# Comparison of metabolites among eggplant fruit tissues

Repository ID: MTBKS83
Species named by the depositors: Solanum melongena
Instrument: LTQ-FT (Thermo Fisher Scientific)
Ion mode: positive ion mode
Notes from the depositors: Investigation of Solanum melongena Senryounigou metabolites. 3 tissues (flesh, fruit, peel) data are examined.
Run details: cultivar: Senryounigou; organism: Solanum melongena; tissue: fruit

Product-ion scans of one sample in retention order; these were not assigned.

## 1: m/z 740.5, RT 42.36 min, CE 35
Dominant (> 50 %)	599.5
Major (20–50 %)	600.6, 597.6, 598.6
Minor (5–20 %)	596.9
Trace (≤ 5 %)	595.4, 629.3, 333.3

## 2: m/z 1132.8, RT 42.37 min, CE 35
Dominant (> 50 %)	1101.4
Minor (5–20 %)	1102.6
Trace (≤ 5 %)	1043.8, 892.3, 665.2, 1083.4, 1043.2

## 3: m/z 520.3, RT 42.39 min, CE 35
Dominant (> 50 %)	502.4
Major (20–50 %)	184.1, 503.4
Trace (≤ 5 %)	185.2

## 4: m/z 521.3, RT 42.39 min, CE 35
Dominant (> 50 %)	502.4
Major (20–50 %)	184.1, 503.5
Trace (≤ 5 %)	504.5, 185.2

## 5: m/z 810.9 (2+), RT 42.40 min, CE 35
Dominant (> 50 %)	736.7
Major (20–50 %)	680.1
Minor (5–20 %)	1164.6, 737.6, 722.7, 666.1, 1165.6, 788.1, 681.1, 1065.5, 1221.6, 793.3, 1222.7, 1066.6

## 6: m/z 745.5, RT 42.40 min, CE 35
Dominant (> 50 %)	573.3
Minor (5–20 %)	602.4, 335.3, 727.3, 317.3, 600.9, 619.7, 596.8, 606.3, 373.5, 467.3, 393.4
Trace (≤ 5 %)	711.1, 312.2

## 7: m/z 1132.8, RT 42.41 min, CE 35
Dominant (> 50 %)	1101.4
Minor (5–20 %)	1043.4
Trace (≤ 5 %)	665.2, 1102.6

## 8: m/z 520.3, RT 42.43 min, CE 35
Dominant (> 50 %)	502.4
Major (20–50 %)	184.1, 503.5
Trace (≤ 5 %)	185.2

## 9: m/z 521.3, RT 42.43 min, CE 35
Dominant (> 50 %)	502.4
Major (20–50 %)	184.1, 503.4
Trace (≤ 5 %)	504.4, 185.2

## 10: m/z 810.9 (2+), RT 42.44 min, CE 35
Dominant (> 50 %)	736.6
Major (20–50 %)	679.8, 680.4, 788.1
Minor (5–20 %)	722.6, 737.6, 666.1, 1164.6, 1165.5, 793.2, 681.2, 727.7, 1221.6, 1065.4

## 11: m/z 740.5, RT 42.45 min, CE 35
Dominant (> 50 %)	599.5
Major (20–50 %)	600.6, 597.5, 598.7
Minor (5–20 %)	596.7, 722.3
Trace (≤ 5 %)	595.6, 626.5

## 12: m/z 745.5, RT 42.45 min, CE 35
Dominant (> 50 %)	573.5
Major (20–50 %)	572.7
Minor (5–20 %)	602.6, 601.7, 335.4, 727.3, 317.5, 243.0, 605.7
Trace (≤ 5 %)	250.9, 574.4, 603.5, 598.8, 608.8

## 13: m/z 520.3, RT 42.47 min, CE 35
Dominant (> 50 %)	502.4
Major (20–50 %)	184.1, 503.5
Trace (≤ 5 %)	185.1, 258.2

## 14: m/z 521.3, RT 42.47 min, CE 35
Dominant (> 50 %)	502.4
Major (20–50 %)	184.1, 503.4
Minor (5–20 %)	504.4
Trace (≤ 5 %)	185.2, 258.2

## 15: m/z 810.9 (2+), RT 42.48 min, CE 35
Dominant (> 50 %)	736.6, 680.1
Minor (5–20 %)	737.7, 1164.5, 666.1, 788.1, 681.1, 1165.6, 722.5, 1221.6, 1065.5, 723.1, 1222.6, 793.1

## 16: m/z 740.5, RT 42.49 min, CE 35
Dominant (> 50 %)	599.6
Major (20–50 %)	597.4, 600.6, 598.7
Trace (≤ 5 %)	722.0, 595.5, 337.5

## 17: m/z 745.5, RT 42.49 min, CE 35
Dominant (> 50 %)	573.6, 572.9
Major (20–50 %)	317.3, 727.4
Minor (5–20 %)	726.3, 676.6, 694.2, 601.5, 313.3, 602.4, 603.4, 633.7, 353.6, 520.2

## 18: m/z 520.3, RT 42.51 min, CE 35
Dominant (> 50 %)	502.4
Major (20–50 %)	184.1, 503.5
Trace (≤ 5 %)	185.0

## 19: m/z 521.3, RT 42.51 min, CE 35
Dominant (> 50 %)	502.4
Major (20–50 %)	184.1, 503.3
Minor (5–20 %)	504.4
Trace (≤ 5 %)	185.2

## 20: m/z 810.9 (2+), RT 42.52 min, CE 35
Dominant (> 50 %)	737.0, 736.4, 680.5, 679.8
Major (20–50 %)	1164.5, 788.1, 1165.5, 722.7, 666.6, 1065.4, 665.9
Minor (5–20 %)	1221.7, 1222.7, 793.4

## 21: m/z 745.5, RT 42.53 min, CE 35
Dominant (> 50 %)	573.6
Major (20–50 %)	602.6, 572.7
Minor (5–20 %)	335.4, 727.1, 556.4, 601.6, 391.3, 317.5, 693.9, 728.9, 629.6, 618.1
Trace (≤ 5 %)	415.3

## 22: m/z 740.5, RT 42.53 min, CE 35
Dominant (> 50 %)	599.6
Major (20–50 %)	600.5, 597.6
Minor (5–20 %)	598.7, 596.8
Trace (≤ 5 %)	595.5, 628.5, 721.7, 722.5

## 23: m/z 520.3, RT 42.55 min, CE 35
Dominant (> 50 %)	502.4
Major (20–50 %)	184.2, 503.5
Trace (≤ 5 %)	185.2

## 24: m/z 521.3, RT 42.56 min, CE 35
Dominant (> 50 %)	502.4
Major (20–50 %)	184.1, 503.4
Trace (≤ 5 %)	504.4, 185.2

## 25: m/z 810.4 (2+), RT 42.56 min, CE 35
Dominant (> 50 %)	736.4, 737.1, 680.6, 679.8
Major (20–50 %)	1164.6, 666.1
Minor (5–20 %)	793.2, 788.6, 1165.5, 1221.6, 787.9, 723.0, 1066.6, 722.3

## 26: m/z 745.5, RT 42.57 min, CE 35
Dominant (> 50 %)	573.5
Major (20–50 %)	727.1
Minor (5–20 %)	601.6, 572.3, 602.6, 317.4, 726.4, 603.7, 335.3, 600.3, 607.5, 313.6
Trace (≤ 5 %)	275.4, 633.1

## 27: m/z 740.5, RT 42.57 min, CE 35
Dominant (> 50 %)	599.5
Major (20–50 %)	600.5, 597.6, 598.6
Trace (≤ 5 %)	596.6, 595.5, 722.5, 721.6

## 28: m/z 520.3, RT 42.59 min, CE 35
Dominant (> 50 %)	502.4
Major (20–50 %)	184.1, 503.5
Trace (≤ 5 %)	258.2, 185.2

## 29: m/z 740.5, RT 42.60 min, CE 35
Dominant (> 50 %)	599.5
Major (20–50 %)	600.6, 597.5
Minor (5–20 %)	598.5, 596.7
Trace (≤ 5 %)	317.3, 595.4

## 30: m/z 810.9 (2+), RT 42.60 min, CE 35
Dominant (> 50 %)	736.4, 680.1, 737.1
Major (20–50 %)	1164.6, 666.1, 722.7, 788.6
Minor (5–20 %)	787.9, 681.1, 1221.6, 1165.6, 1065.5, 1222.7, 793.7

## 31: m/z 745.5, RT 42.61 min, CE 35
Dominant (> 50 %)	573.7
Minor (5–20 %)	602.6, 317.4, 572.6, 601.7, 571.8, 728.8, 685.1, 727.3, 291.3, 335.4, 605.6, 600.0, 601.1

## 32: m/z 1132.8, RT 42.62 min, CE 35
Dominant (> 50 %)	1101.5
Minor (5–20 %)	1043.5
Trace (≤ 5 %)	1102.5, 665.3, 892.4, 1083.5

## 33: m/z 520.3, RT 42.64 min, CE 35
Dominant (> 50 %)	502.4
Major (20–50 %)	184.1, 503.5
Trace (≤ 5 %)	185.2

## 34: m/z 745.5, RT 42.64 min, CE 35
Dominant (> 50 %)	573.5
Major (20–50 %)	727.5
Minor (5–20 %)	602.6, 601.6, 335.4, 603.4, 572.7, 726.8, 600.6, 634.6, 353.1, 404.3
Trace (≤ 5 %)	728.9, 581.4

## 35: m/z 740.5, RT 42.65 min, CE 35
Dominant (> 50 %)	599.5
Major (20–50 %)	600.5, 597.3
Minor (5–20 %)	598.7
Trace (≤ 5 %)	595.4, 722.4, 627.3, 444.5, 335.5

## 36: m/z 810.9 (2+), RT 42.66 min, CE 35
Dominant (> 50 %)	736.6, 680.1
Major (20–50 %)	737.5
Minor (5–20 %)	666.2, 1164.6, 722.7, 787.9, 1165.6, 727.9, 681.1, 793.3, 1065.5, 788.6, 1222.7

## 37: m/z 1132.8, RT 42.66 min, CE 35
Dominant (> 50 %)	1101.4
Minor (5–20 %)	1043.5
Trace (≤ 5 %)	1102.5, 665.3, 1083.8

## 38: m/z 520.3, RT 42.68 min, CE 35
Dominant (> 50 %)	502.4
Major (20–50 %)	184.1, 503.5
Trace (≤ 5 %)	185.1

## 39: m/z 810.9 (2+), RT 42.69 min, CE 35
Dominant (> 50 %)	736.7
Major (20–50 %)	680.6, 679.8, 737.6
Minor (5–20 %)	666.1, 1164.6, 722.6, 1165.6, 1221.5, 788.0, 788.7, 1065.5, 727.8, 793.2

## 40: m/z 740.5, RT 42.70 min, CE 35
Dominant (> 50 %)	599.5
Major (20–50 %)	600.5, 597.6
Minor (5–20 %)	598.7, 596.7
Trace (≤ 5 %)	628.6, 595.4, 317.4, 722.2

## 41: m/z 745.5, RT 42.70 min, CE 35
Dominant (> 50 %)	573.5
Major (20–50 %)	727.3, 572.7
Minor (5–20 %)	601.7, 602.7, 605.5, 693.9, 335.4, 600.6, 317.2, 726.4
Trace (≤ 5 %)	415.3, 260.9, 314.5

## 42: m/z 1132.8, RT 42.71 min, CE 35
Dominant (> 50 %)	1101.4
Trace (≤ 5 %)	1043.5, 665.3, 1102.5, 1083.5, 1099.3, 892.4

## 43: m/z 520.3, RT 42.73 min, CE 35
Dominant (> 50 %)	502.4
Major (20–50 %)	184.1, 503.4
Trace (≤ 5 %)	185.0

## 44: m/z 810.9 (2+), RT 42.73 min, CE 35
Dominant (> 50 %)	736.6, 680.1
Minor (5–20 %)	1164.5, 737.6, 666.2, 722.7, 788.6, 681.0, 787.9, 1221.6, 1165.5, 1065.5, 1222.6, 727.6

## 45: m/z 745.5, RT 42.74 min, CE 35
Dominant (> 50 %)	573.4
Major (20–50 %)	727.3
Minor (5–20 %)	694.0, 313.4, 574.4, 319.4, 603.6, 602.5, 601.6, 572.0, 553.8, 691.0, 729.6, 489.1

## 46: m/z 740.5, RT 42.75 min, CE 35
Dominant (> 50 %)	599.5
Major (20–50 %)	600.6, 597.5
Minor (5–20 %)	598.7
Trace (≤ 5 %)	596.5, 722.1, 595.7, 629.6

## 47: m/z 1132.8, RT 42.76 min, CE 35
Dominant (> 50 %)	1101.4
Minor (5–20 %)	1102.5
Trace (≤ 5 %)	665.3, 1043.3, 1083.5, 892.5

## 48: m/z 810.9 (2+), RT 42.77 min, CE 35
Dominant (> 50 %)	736.6, 680.1
Minor (5–20 %)	788.1, 1164.6, 722.6, 737.6, 666.6, 1165.6, 681.0, 1065.5, 1221.7, 665.7, 793.2, 1066.5

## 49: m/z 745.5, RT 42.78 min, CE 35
Dominant (> 50 %)	573.6
Major (20–50 %)	572.9
Minor (5–20 %)	727.2, 335.3, 602.5, 601.4, 393.3, 605.5, 353.6, 574.5, 319.1, 686.9, 367.7, 585.5

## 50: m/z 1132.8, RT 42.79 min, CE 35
Dominant (> 50 %)	1101.4
Trace (≤ 5 %)	1043.6, 665.4, 1102.6, 1083.5, 607.4, 834.3, 892.4

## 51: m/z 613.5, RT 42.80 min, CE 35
Dominant (> 50 %)	595.5
Major (20–50 %)	521.5, 596.5, 503.5, 539.5
Minor (5–20 %)	522.6, 337.3, 529.6, 475.4, 451.2, 335.2, 504.6, 333.4, 213.2

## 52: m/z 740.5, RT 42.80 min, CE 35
Dominant (> 50 %)	599.5
Major (20–50 %)	600.6, 597.5, 598.6
Minor (5–20 %)	596.7
Trace (≤ 5 %)	721.4, 317.5, 595.4, 559.0

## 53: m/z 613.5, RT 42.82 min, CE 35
Dominant (> 50 %)	595.5
Major (20–50 %)	521.5, 596.5
Minor (5–20 %)	539.4, 503.5, 543.5, 335.4, 399.4, 337.5, 522.5, 577.5, 397.5, 501.6, 333.3

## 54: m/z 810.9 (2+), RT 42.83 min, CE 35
Dominant (> 50 %)	736.4, 737.1, 680.5, 679.8
Major (20–50 %)	788.2, 1164.6, 1165.6
Minor (5–20 %)	666.6, 722.4, 1065.5, 1221.5, 665.9, 723.1, 727.7

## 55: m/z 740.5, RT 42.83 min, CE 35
Dominant (> 50 %)	599.5
Major (20–50 %)	600.4, 597.6
Minor (5–20 %)	598.7, 596.6
Trace (≤ 5 %)	595.5, 627.6

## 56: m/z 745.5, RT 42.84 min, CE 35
Dominant (> 50 %)	573.5
Major (20–50 %)	602.5
Minor (5–20 %)	727.3, 601.5, 335.4, 590.6, 726.0, 600.5, 572.1, 313.4, 722.6, 709.4, 603.3
Trace (≤ 5 %)	531.5

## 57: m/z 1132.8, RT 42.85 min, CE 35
Dominant (> 50 %)	1101.4
Trace (≤ 5 %)	1102.4, 665.2, 1043.5, 1083.6, 892.4

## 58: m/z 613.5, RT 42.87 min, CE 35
Dominant (> 50 %)	595.5
Major (20–50 %)	521.5, 596.6, 503.4, 539.4
Minor (5–20 %)	335.4, 337.4, 540.6, 522.6, 489.4, 543.5, 517.4, 451.3, 450.3

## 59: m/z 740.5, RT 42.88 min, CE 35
Dominant (> 50 %)	599.4
Major (20–50 %)	600.6, 597.4
Minor (5–20 %)	596.7
Trace (≤ 5 %)	595.4, 722.7, 721.9

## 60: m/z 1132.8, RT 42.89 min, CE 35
Dominant (> 50 %)	1101.4
Trace (≤ 5 %)	1102.6, 1043.5, 1083.8, 665.5, 892.4, 859.7

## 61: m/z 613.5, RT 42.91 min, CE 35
Dominant (> 50 %)	595.5
Major (20–50 %)	521.5, 596.6, 539.5, 503.4
Minor (5–20 %)	489.6, 522.6, 335.2, 337.3, 540.5, 543.3, 504.4, 517.7, 557.6

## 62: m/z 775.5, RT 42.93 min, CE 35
Dominant (> 50 %)	757.6, 613.7
Major (20–50 %)	739.4, 637.6, 335.3, 595.6
Minor (5–20 %)	444.4, 756.9, 645.6, 703.5, 589.4, 721.5, 336.6, 614.7

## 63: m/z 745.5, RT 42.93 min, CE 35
Dominant (> 50 %)	573.6
Major (20–50 %)	727.3
Minor (5–20 %)	572.9, 694.2, 601.0, 634.5, 708.4, 335.2, 631.4, 572.0, 617.5, 317.3, 608.4
Trace (≤ 5 %)	662.2

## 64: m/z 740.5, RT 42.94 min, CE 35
Dominant (> 50 %)	599.6
Major (20–50 %)	600.5, 598.9, 597.6
Minor (5–20 %)	596.9, 595.6
Trace (≤ 5 %)	722.3, 317.5, 721.4, 723.3, 629.5, 709.4, 694.5

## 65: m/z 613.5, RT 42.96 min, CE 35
Dominant (> 50 %)	595.5
Major (20–50 %)	521.5, 596.5, 539.6, 503.4
Minor (5–20 %)	335.2, 522.6, 489.5, 557.5, 543.5, 475.5, 504.4, 337.3, 540.6

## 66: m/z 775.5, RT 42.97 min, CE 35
Dominant (> 50 %)	757.5, 613.4
Major (20–50 %)	697.5, 721.4, 739.4, 703.2, 629.6
Minor (5–20 %)	497.5, 611.9, 521.7, 663.8, 679.5, 737.5, 624.6

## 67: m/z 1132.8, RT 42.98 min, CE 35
Dominant (> 50 %)	1101.4
Trace (≤ 5 %)	1102.6, 1043.5, 665.4, 1083.7, 892.3

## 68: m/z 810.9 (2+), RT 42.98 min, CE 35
Dominant (> 50 %)	736.6, 680.1
Minor (5–20 %)	722.7, 737.6, 666.2, 1164.5, 788.2, 681.1, 1165.6, 727.7, 1221.6, 1065.5, 793.3, 794.0

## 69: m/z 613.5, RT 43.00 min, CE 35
Dominant (> 50 %)	595.5
Major (20–50 %)	521.4, 596.5, 539.5
Minor (5–20 %)	522.5, 503.4, 337.3, 335.4, 540.6, 489.4, 517.5, 333.4, 529.4, 543.4

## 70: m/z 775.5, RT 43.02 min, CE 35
Dominant (> 50 %)	757.4, 613.6, 721.5, 739.5
Major (20–50 %)	573.4, 614.4, 703.6, 697.6, 756.3
Minor (5–20 %)	633.6, 758.4, 405.2, 461.4, 335.6

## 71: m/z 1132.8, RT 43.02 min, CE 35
Dominant (> 50 %)	1101.4
Trace (≤ 5 %)	1102.5, 1043.5, 665.3, 892.4, 1083.6

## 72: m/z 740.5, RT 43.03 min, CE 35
Dominant (> 50 %)	599.5
Major (20–50 %)	600.6, 597.5
Minor (5–20 %)	598.7, 596.5
Trace (≤ 5 %)	595.5, 317.3, 627.7, 722.3, 558.6, 629.3

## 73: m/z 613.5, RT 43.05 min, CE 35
Dominant (> 50 %)	595.5
Major (20–50 %)	521.5, 596.4, 539.4, 503.5
Minor (5–20 %)	522.6, 337.4, 335.3, 543.5, 577.5, 489.4, 559.5, 259.2, 451.4

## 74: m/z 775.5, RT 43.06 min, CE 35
Dominant (> 50 %)	757.5
Major (20–50 %)	613.7, 739.2, 721.4
Minor (5–20 %)	644.4, 335.3, 613.0, 685.1, 371.2, 633.7, 703.7, 614.8, 351.2, 758.4

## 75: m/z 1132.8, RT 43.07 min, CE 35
Dominant (> 50 %)	1101.5
Major (20–50 %)	1043.3
Minor (5–20 %)	939.7, 892.6, 951.4, 664.9, 1114.0, 1079.8, 522.4
Trace (≤ 5 %)	537.5, 953.2, 586.6, 643.6, 1102.4

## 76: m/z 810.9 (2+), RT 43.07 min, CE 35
Dominant (> 50 %)	737.2, 1359.6, 723.9, 1164.5, 1221.8, 728.0, 666.4, 555.5, 761.5, 793.5, 1166.3
Major (20–50 %)	1066.6, 609.2, 650.9

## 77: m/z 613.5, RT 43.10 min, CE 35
Dominant (> 50 %)	595.5, 521.5
Major (20–50 %)	596.6, 503.4
Minor (5–20 %)	522.6, 539.5, 489.5, 529.5, 335.4, 337.3, 543.6, 540.5, 517.7, 333.5

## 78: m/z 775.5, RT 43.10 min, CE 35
Dominant (> 50 %)	757.2, 613.6
Major (20–50 %)	721.7, 739.6, 697.3, 335.3, 405.3
Minor (5–20 %)	573.5, 740.5, 254.2, 461.2, 703.8, 647.3, 662.4

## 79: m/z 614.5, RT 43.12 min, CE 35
Dominant (> 50 %)	595.5
Major (20–50 %)	521.4, 596.5, 539.5, 503.5
Minor (5–20 %)	522.5, 337.4, 335.4, 557.5, 489.5, 543.6, 333.3, 517.5, 531.6

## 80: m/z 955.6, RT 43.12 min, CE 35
Dominant (> 50 %)	613.5
Major (20–50 %)	614.6
Minor (5–20 %)	595.5, 757.4, 335.3
Trace (≤ 5 %)	337.5, 596.6, 539.6, 503.4, 521.4, 489.5, 758.5, 775.0, 333.3

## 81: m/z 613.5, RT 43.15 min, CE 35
Dominant (> 50 %)	595.5
Major (20–50 %)	521.5, 596.5, 539.5, 503.4
Minor (5–20 %)	522.5, 489.4, 335.4, 529.5, 504.5, 557.6, 531.6, 555.6, 540.5

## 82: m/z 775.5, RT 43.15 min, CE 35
Dominant (> 50 %)	757.5, 613.6, 739.5, 488.6
Major (20–50 %)	313.3, 721.5, 611.3, 626.5, 659.1
Minor (5–20 %)	679.5, 614.6, 593.2, 612.4, 697.4

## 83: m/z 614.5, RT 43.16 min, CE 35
Dominant (> 50 %)	595.5
Major (20–50 %)	596.5, 521.5, 503.4, 539.5
Minor (5–20 %)	335.5, 522.6, 337.4, 597.6, 489.3, 529.5, 540.5, 557.6, 491.5

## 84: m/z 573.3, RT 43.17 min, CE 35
Dominant (> 50 %)	555.1
Minor (5–20 %)	537.3, 313.4, 542.3, 317.4, 541.3, 522.6
Trace (≤ 5 %)	507.3, 494.2, 562.6, 257.2, 173.2, 493.4, 499.4

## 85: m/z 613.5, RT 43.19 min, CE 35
Dominant (> 50 %)	595.5
Major (20–50 %)	521.6, 596.6, 539.4, 503.5
Minor (5–20 %)	337.3, 333.3, 522.5, 335.4, 543.5, 540.5, 557.5, 449.5, 475.6

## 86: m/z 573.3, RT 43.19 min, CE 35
Dominant (> 50 %)	555.2
Major (20–50 %)	537.3
Minor (5–20 %)	313.4, 542.2
Trace (≤ 5 %)	261.4, 553.9, 562.5, 540.4, 486.3, 269.0, 554.6, 409.6, 487.4, 295.3

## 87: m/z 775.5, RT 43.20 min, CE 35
Dominant (> 50 %)	757.5, 613.6
Major (20–50 %)	739.5
Minor (5–20 %)	721.4, 697.5, 703.6, 614.7, 655.5, 740.7, 667.6, 461.3, 335.3, 759.5, 573.7

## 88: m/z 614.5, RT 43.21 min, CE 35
Dominant (> 50 %)	595.5
Major (20–50 %)	596.5, 521.5, 503.4, 539.6
Minor (5–20 %)	489.4, 335.3, 522.6, 337.4, 529.4, 557.5, 333.3, 504.5, 543.3

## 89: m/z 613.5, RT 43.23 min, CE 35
Dominant (> 50 %)	595.5
Major (20–50 %)	521.5, 596.5, 539.5, 522.6
Minor (5–20 %)	503.5, 335.3, 489.4, 337.4, 529.4, 543.4, 540.4, 341.4, 333.4

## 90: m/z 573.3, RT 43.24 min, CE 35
Dominant (> 50 %)	555.2
Major (20–50 %)	537.3
Minor (5–20 %)	313.1, 317.4
Trace (≤ 5 %)	542.8, 500.8, 367.5, 189.4, 343.5, 185.0, 267.3, 299.2, 239.2, 173.2

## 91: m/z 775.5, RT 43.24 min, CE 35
Dominant (> 50 %)	757.4, 613.6, 739.4
Major (20–50 %)	721.6, 758.4
Minor (5–20 %)	697.3, 614.6, 655.8, 405.3, 387.5, 615.9, 497.3, 443.6, 573.6
